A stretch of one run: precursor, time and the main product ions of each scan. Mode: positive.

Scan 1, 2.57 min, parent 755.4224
mzs <- c(167.081, 184.109, 203.068, 212.103, 229.155, 230.156, 316.152, 343.199, 440.251, 441.252)
intensities <- c(16, 13, 7, 71, 100, 10, 10, 12, 62, 20)

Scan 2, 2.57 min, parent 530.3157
mzs <- c(127.087, 155.082, 211.136, 217.131, 229.155, 230.158, 245.134, 284.132, 286.173, 383.226)
intensities <- c(34, 34, 11, 8, 100, 15, 12, 10, 19, 19)

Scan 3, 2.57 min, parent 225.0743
mzs <- c(152.043, 153.048, 170.058, 171.057, 179.059, 180.062, 181.069, 197.073, 207.057, 208.060)
intensities <- c(5, 5, 7, 4, 100, 8, 9, 11, 27, 9)

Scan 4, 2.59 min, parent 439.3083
mzs <- c(70.066, 86.096, 98.060, 183.149, 195.113, 211.144, 229.155, 230.160, 326.208, 327.212)
intensities <- c(13, 14, 10, 62, 7, 56, 100, 12, 89, 14)

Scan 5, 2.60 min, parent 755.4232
mzs <- c(167.083, 184.108, 212.103, 229.155, 230.158, 309.148, 316.153, 413.202, 440.251, 441.254)
intensities <- c(7, 12, 72, 100, 8, 7, 10, 7, 73, 14)

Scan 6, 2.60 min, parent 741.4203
mzs <- c(155.078, 230.114, 240.166, 252.133, 337.224, 365.214, 399.198, 484.291, 485.300, 512.287)
intensities <- c(29, 100, 15, 13, 21, 33, 14, 57, 15, 53)

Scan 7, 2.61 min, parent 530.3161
mzs <- c(120.084, 127.088, 154.149, 155.083, 214.139, 229.153, 230.155, 286.179, 302.149, 383.219)
intensities <- c(17, 27, 10, 40, 12, 100, 23, 11, 23, 14)

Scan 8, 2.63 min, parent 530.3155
mzs <- c(120.080, 127.085, 155.081, 217.136, 229.154, 230.160, 286.174, 337.224, 381.694, 383.228)
intensities <- c(11, 8, 23, 12, 100, 17, 17, 7, 7, 16)

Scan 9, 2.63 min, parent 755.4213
mzs <- c(151.094, 167.083, 212.102, 229.154, 244.133, 440.254, 441.254, 442.242, 516.322, 673.511)
intensities <- c(13, 19, 45, 100, 13, 51, 16, 14, 14, 15)

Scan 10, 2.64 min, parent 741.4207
mzs <- c(155.080, 217.133, 230.114, 245.130, 252.142, 337.217, 365.217, 484.286, 512.293, 594.317)
intensities <- c(35, 35, 92, 20, 24, 62, 48, 22, 100, 33)

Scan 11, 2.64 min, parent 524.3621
mzs <- c(169.133, 170.141, 185.168, 197.131, 211.137, 213.157, 229.156, 245.126, 310.208, 312.197)
intensities <- c(79, 17, 22, 100, 14, 25, 14, 13, 17, 19)

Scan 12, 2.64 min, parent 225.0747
mzs <- c(102.037, 117.977, 152.050, 153.042, 179.061, 180.059, 181.078, 197.070, 207.056, 208.065)
intensities <- c(7, 7, 14, 5, 100, 8, 5, 9, 65, 6)

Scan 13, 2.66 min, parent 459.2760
mzs <- c(70.064, 98.059, 169.132, 197.129, 263.137, 264.146, 265.174, 360.192, 361.192, 364.214)
intensities <- c(8, 10, 22, 13, 100, 11, 4, 68, 16, 5)

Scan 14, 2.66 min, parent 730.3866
mzs <- c(70.064, 147.113, 217.134, 226.157, 244.165, 245.163, 340.131, 459.205, 487.205, 488.287)
intensities <- c(7, 14, 38, 34, 100, 15, 19, 8, 6, 16)

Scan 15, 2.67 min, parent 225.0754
mzs <- c(128.048, 152.043, 153.046, 154.062, 179.062, 180.060, 197.068, 207.057, 208.059, 209.058)
intensities <- c(5, 7, 7, 5, 100, 12, 7, 34, 7, 6)

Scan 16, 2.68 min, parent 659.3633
mzs <- c(169.095, 199.108, 227.103, 229.123, 247.133, 298.154, 316.168, 344.180, 345.176, 491.250)
intensities <- c(22, 28, 23, 17, 10, 14, 16, 100, 10, 10)

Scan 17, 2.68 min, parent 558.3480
mzs <- c(199.145, 213.080, 229.154, 263.140, 264.143, 327.214, 344.180, 360.191, 361.193, 418.218)
intensities <- c(20, 8, 21, 100, 16, 10, 7, 81, 26, 5)

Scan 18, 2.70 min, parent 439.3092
mzs <- c(70.066, 86.096, 116.071, 183.150, 184.153, 211.144, 212.146, 229.155, 324.230, 326.212)
intensities <- c(9, 8, 9, 82, 6, 100, 10, 19, 4, 10)

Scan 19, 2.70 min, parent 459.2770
mzs <- c(70.066, 98.063, 169.133, 197.127, 217.134, 263.141, 264.143, 360.191, 361.197, 364.227)
intensities <- c(13, 7, 33, 17, 6, 100, 17, 74, 31, 7)

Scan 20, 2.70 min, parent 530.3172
mzs <- c(127.087, 155.081, 217.135, 229.154, 230.157, 245.129, 286.176, 287.179, 383.227, 384.237)
intensities <- c(17, 45, 13, 100, 15, 11, 34, 10, 39, 11)

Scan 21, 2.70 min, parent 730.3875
mzs <- c(147.112, 217.133, 226.163, 244.165, 245.145, 312.140, 340.132, 341.140, 459.209, 488.278)
intensities <- c(11, 28, 13, 100, 9, 9, 15, 8, 12, 12)

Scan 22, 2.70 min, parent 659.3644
mzs <- c(141.102, 169.097, 199.108, 227.102, 229.118, 245.127, 316.162, 344.181, 345.182, 491.255)
intensities <- c(15, 35, 21, 39, 18, 9, 10, 100, 25, 10)

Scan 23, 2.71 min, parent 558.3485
mzs <- c(70.066, 166.083, 171.146, 195.112, 213.120, 263.140, 264.144, 327.208, 360.192, 361.198)
intensities <- c(5, 3, 9, 3, 3, 100, 8, 3, 85, 15)

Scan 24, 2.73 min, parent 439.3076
mzs <- c(70.065, 86.094, 116.072, 183.149, 184.149, 211.144, 212.149, 229.153, 324.230, 326.206)
intensities <- c(11, 6, 13, 78, 7, 100, 9, 24, 5, 10)

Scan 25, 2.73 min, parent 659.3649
mzs <- c(141.101, 169.097, 199.107, 227.102, 229.120, 245.129, 316.163, 344.182, 345.185, 491.250)
intensities <- c(14, 29, 23, 35, 13, 10, 12, 100, 15, 13)

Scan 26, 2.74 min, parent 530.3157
mzs <- c(120.082, 127.088, 155.082, 217.135, 229.156, 230.155, 245.130, 286.177, 383.231, 384.239)
intensities <- c(9, 12, 40, 15, 100, 12, 11, 19, 23, 9)

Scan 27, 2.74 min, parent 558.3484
mzs <- c(70.064, 171.150, 195.111, 199.144, 217.133, 263.142, 264.145, 360.192, 361.198, 362.193)
intensities <- c(3, 9, 4, 6, 3, 75, 12, 100, 17, 5)

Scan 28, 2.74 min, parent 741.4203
mzs <- c(155.080, 183.150, 217.135, 230.113, 245.133, 337.224, 365.219, 484.287, 485.291, 512.285)
intensities <- c(24, 26, 19, 100, 20, 37, 31, 34, 25, 62)

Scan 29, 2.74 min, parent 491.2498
mzs <- c(104.054, 116.072, 120.081, 201.105, 217.132, 229.113, 245.129, 263.140, 328.164, 376.171)
intensities <- c(24, 60, 35, 42, 80, 27, 100, 41, 38, 88)

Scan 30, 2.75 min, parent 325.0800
mzs <- c(144.048, 146.031, 148.022, 169.170, 172.041, 178.035, 190.034, 192.046, 211.085, 225.028)
intensities <- c(15, 32, 15, 11, 54, 12, 100, 13, 19, 14)

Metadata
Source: Pseudomonas aeruginosa
Instrument: microTOF LC
Study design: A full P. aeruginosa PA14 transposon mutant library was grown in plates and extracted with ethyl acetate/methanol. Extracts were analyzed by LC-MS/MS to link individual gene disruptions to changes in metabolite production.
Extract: ethyl acetate/methanol
Genotype: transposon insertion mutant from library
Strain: PA14
Dataset: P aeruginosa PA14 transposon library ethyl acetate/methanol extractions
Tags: proteomics
